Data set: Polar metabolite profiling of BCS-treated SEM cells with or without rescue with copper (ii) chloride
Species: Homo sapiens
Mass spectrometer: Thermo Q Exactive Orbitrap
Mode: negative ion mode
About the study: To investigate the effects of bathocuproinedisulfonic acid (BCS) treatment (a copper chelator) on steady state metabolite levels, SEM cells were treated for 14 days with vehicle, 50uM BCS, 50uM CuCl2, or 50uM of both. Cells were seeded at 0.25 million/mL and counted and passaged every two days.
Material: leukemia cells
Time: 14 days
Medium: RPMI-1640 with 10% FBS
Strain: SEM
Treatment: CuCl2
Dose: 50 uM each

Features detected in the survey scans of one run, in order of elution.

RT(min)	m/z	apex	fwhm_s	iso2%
11.38	375.057	1.3e5	33	-
11.38	243.015	1.2e5	15	-
11.38	205.035	1.1e5	23	-
11.38	363.057	1.1e5	36	-
11.40	257.030	4.4e5	17	-
11.40	341.073	1.1e6	9	6
11.40	221.030	6.9e5	15	-
11.40	321.047	3.0e5	20	-
11.40	213.041	1.1e5	36	-
11.40	339.057	1.1e5	26	-
11.42	315.036	2.5e5	17	-
11.43	185.046	1.5e5	17	-
11.45	334.010	3.6e5	8	-
11.45	271.010	1.1e5	32	-
11.47	335.007	1.4e6	9	-
11.48	201.004	1.7e6	14	-
11.48	246.990	7.7e5	6	-
11.48	300.950	5.5e5	14	-
11.48	178.983	3.7e5	17	-
11.48	277.001	3.3e5	8	-
11.48	72.993	3.2e5	12	-
11.48	245.994	2.3e5	5	-
11.48	263.022	1.9e5	9	-
11.48	337.022	1.5e5	9	-
11.48	307.011	1.5e5	9	-
11.48	291.017	1.4e5	11	-
11.50	293.032	2.4e5	11	-
11.50	303.084	1.0e6	10	1
11.50	285.073	4.4e5	9	-
11.50	184.986	3.8e5	15	-
11.50	365.017	2.2e5	9	-
11.50	222.972	1.8e5	15	-
11.50	140.981	1.5e5	11	-
11.50	299.954	1.3e5	15	-
11.50	177.986	1.1e5	14	-
11.53	173.009	4.3e5	24	-
11.53	378.927	1.2e5	14	-
11.55	291.036	1.0e6	13	-
11.55	201.041	2.4e5	21	-
11.55	407.084	2.2e5	33	-
11.55	402.011	1.6e5	15	-
11.55	139.040	1.3e5	29	-
11.55	299.041	1.3e5	36	-
11.57	438.014	2.3e5	14	-
11.58	303.036	2.6e5	28	-
11.58	183.030	1.6e5	17	-
11.60	334.047	1.8e5	13	-
11.60	335.043	7.0e5	14	-
11.60	265.057	1.2e5	13	-
11.60	311.041	1.1e5	23	-
11.60	143.035	1.1e5	47	-
11.62	235.046	1.1e5	29	-
11.63	335.062	2.5e5	32	-
11.63	168.981	2.1e5	9	-
11.63	258.921	2.0e5	26	-
11.63	145.014	1.5e5	29	-
11.63	351.057	1.4e5	38	-
11.63	331.068	1.0e5	22	-
11.65	343.031	2.0e5	14	-
11.65	369.047	1.1e5	14	-
11.66	172.958	7.2e5	29	-
11.66	317.052	2.5e5	18	-
11.66	154.015	1.8e5	12	-
11.66	276.932	1.1e5	11	-
11.68	403.052	1.8e5	12	-
11.68	279.036	9.8e5	12	-
11.68	177.019	2.4e5	12	-
11.68	345.047	1.5e5	35	-
11.68	187.025	1.2e5	36	-
11.68	383.010	1.2e5	6	-
11.68	231.015	1.2e5	15	-
11.70	305.051	7.5e5	13	-
11.71	219.015	5.6e5	11	-
11.71	313.004	4.5e5	12	-
11.71	221.009	4.0e5	9	-
11.71	262.953	2.3e5	6	-
11.71	205.035	2.2e5	11	-
11.71	330.961	1.3e5	8	-
11.73	390.982	2.9e5	9	7
11.73	360.971	1.7e5	8	-
11.75	447.079	1.7e5	16	-
11.76	209.030	9.5e5	15	-
11.76	158.010	5.4e5	11	-
11.76	282.994	2.8e5	17	-
11.76	267.036	2.1e5	17	-
11.76	362.085	1.9e5	9	-
11.78	348.917	4.2e5	20	-
11.78	252.982	3.1e5	18	-
11.81	290.947	1.3e6	12	12
11.81	138.988	2.9e5	14	-
11.81	424.920	2.0e5	14	-
11.81	744.087	1.8e5	11	-
11.81	314.946	1.8e5	14	-
11.81	306.015	1.5e5	8	-
11.81	162.918	1.4e5	11	-
11.81	166.044	1.2e5	46	-
11.81	210.034	1.0e5	8	-
11.83	263.022	6.5e5	11	-
11.83	307.011	4.3e5	10	-
11.83	233.011	1.6e5	11	-
